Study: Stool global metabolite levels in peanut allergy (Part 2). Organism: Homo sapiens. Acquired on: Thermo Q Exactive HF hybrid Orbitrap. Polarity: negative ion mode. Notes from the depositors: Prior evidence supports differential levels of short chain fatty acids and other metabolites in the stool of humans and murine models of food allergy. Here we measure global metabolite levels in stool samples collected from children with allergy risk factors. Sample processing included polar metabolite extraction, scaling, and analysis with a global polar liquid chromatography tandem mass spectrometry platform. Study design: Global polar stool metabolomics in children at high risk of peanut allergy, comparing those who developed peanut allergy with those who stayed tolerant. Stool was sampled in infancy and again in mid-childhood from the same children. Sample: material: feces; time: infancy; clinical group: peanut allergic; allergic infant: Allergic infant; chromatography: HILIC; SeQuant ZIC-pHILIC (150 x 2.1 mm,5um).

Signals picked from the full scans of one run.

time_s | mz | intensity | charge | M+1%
430 | 209.0483 | 9.2e4 | - | -
430 | 240.0545 | 8.3e4 | - | -
430 | 187.0415 | 7.7e4 | - | -
430 | 300.0393 | 7.4e4 | - | -
430 | 144.0296 | 7.4e4 | - | -
430 | 227.0801 | 7.2e4 | - | -
430 | 271.1552 | 5.9e4 | - | -
430 | 248.1136 | 5.8e4 | - | -
430 | 267.0470 | 4.8e4 | - | -
430 | 256.0824 | 4.6e4 | - | -
431 | 201.0400 | 1.2e5 | - | -
431 | 203.0556 | 1.0e5 | - | -
431 | 270.1096 | 9.0e4 | - | -
431 | 98.0238 | 7.6e4 | - | -
431 | 261.0613 | 7.6e4 | - | -
431 | 103.9980 | 6.7e4 | - | -
431 | 198.0767 | 6.5e4 | - | -
431 | 449.2319 | 5.7e4 | - | -
431 | 286.0934 | 5.3e4 | - | -
431 | 251.1038 | 5.3e4 | - | -
433 | 135.0445 | 1.6e5 | - | -
433 | 111.0192 | 1.4e5 | - | -
433 | 225.1128 | 9.5e4 | - | -
433 | 125.0349 | 8.4e4 | - | -
433 | 222.0768 | 7.8e4 | - | -
433 | 115.0392 | 6.9e4 | - | -
433 | 165.0551 | 5.2e4 | - | -
434 | 176.0558 | 1.9e5 | - | -
434 | 228.0986 | 1.8e5 | - | -
434 | 158.0452 | 1.4e5 | - | -
434 | 162.0482 | 1.1e5 | - | -
434 | 246.0983 | 1.0e5 | - | -
434 | 415.1609 | 1.0e5 | - | -
434 | 90.9701 | 1.0e5 | - | -
434 | 95.9792 | 9.2e4 | - | -
434 | 109.0285 | 7.1e4 | - | -
434 | 166.9565 | 6.9e4 | - | -
434 | 154.0504 | 6.9e4 | - | -
434 | 114.0551 | 6.8e4 | - | -
434 | 240.0872 | 6.6e4 | - | -
